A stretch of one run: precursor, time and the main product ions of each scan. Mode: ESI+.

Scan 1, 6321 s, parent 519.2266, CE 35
# Abundant (30-100%)
501.3522
# Less abundant (10-30%)
460.8966
# Low abundance (0-10%)
415.8576,433.9774,445.8475,465.2128,475.8620,476.6749,477.7853,483.3566,490.7146,510.3288

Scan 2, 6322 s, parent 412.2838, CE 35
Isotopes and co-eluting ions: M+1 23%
# Abundant (30-100%)
337.2922,394.1130
# Less abundant (10-30%)
319.2437,366.2477,395.1773
# Low abundance (0-10%)
225.2436,227.2360,241.2342,263.2446,293.3521,295.3690,309.3277,337.9321,367.4521,368.1866,370.8778,383.7354,384.3790

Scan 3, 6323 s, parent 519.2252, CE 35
# Abundant (30-100%)
501.2778
# Low abundance (0-10%)
408.3898,415.8372,445.8334,460.8549,474.9984,475.8348,477.8523,483.3517,491.0020,503.5582,504.3799,509.7131,510.3771

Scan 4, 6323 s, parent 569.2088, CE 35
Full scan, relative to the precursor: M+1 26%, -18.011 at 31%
# Abundant (30-100%)
533.3121,551.3533,554.1286
# Less abundant (10-30%)
550.5947
# Low abundance (0-10%)
479.0657,494.8858,497.2005,505.2452,511.0173,514.2706,519.7305,522.9174,524.5408,525.3116,527.7067,539.0650,540.0457,560.4482

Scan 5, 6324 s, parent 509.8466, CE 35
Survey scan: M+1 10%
# Abundant (30-100%)
406.0283,419.9791,450.8553
# Less abundant (10-30%)
464.1155,491.7725
# Low abundance (0-10%)
391.9767,407.2590,422.1642,435.9314,449.2651,453.2941,465.0522,466.1132,467.7537,482.9836,489.2126,494.7761,501.4748

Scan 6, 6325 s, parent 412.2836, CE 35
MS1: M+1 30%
# Abundant (30-100%)
337.2734,394.1417
# Less abundant (10-30%)
319.3920,366.2528,395.1227
# Low abundance (0-10%)
174.0387,189.0869,225.2291,227.2057,238.1458,241.1730,295.2701,309.2361,367.3570,368.1971,369.2162,384.3781,402.7427

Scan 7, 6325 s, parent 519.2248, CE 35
# Abundant (30-100%)
501.2635
# Low abundance (0-10%)
415.8751,442.7869,445.8169,460.9834,474.8044,475.8054,476.7263,477.8856,483.3194,490.7886,504.4704,510.2533

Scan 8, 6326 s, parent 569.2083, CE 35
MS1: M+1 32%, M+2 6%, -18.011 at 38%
# Abundant (30-100%)
551.0887,554.2578
# Less abundant (10-30%)
533.3101
# Low abundance (0-10%)
477.9161,481.6667,488.2833,489.3141,494.8399,496.3591,505.2277,509.4013,526.8091,532.2003,538.3732,541.6616,547.8986,559.5926,560.2665

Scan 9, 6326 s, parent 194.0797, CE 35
# Abundant (30-100%)
108.9782,136.9089,165.0777
# Less abundant (10-30%)
148.9207,166.1346,175.8628
# Low abundance (0-10%)
82.9283,108.0342,113.9714,119.9059,120.9752,122.9908,135.9154,138.1229,149.9921,155.0474,179.1088,180.1799

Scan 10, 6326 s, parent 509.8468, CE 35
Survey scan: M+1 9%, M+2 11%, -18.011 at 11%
# Abundant (30-100%)
405.9433,419.9667,451.0074
# Less abundant (10-30%)
450.2864,463.7562,491.5768
# Low abundance (0-10%)
391.9229,421.9707,436.0681,467.1415,467.9939,468.9013,472.7902,473.7077,486.6603,492.3597,494.2477,500.4742

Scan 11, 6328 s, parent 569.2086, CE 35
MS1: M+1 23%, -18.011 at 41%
# Abundant (30-100%)
533.2799,551.1931,554.3704
# Less abundant (10-30%)
525.0673,550.5615
# Low abundance (0-10%)
466.2181,488.8062,506.9454,509.9796,513.4664,527.7581,531.9562,534.6591,536.9644,538.1783,545.2477,548.4671,560.0665

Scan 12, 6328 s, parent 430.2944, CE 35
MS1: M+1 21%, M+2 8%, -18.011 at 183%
# Abundant (30-100%)
412.2412
# Less abundant (10-30%)
337.3495
# Low abundance (0-10%)
355.2651,359.4321,370.3302,382.2841,383.9059,387.7303,388.9074,393.6910,407.2876,408.4997,412.8508,420.8355,421.6683

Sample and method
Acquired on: LTQ-FT (Thermo Fisher Scientific)
This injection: blank or medium control
Project: LC-MS analysis of parsley
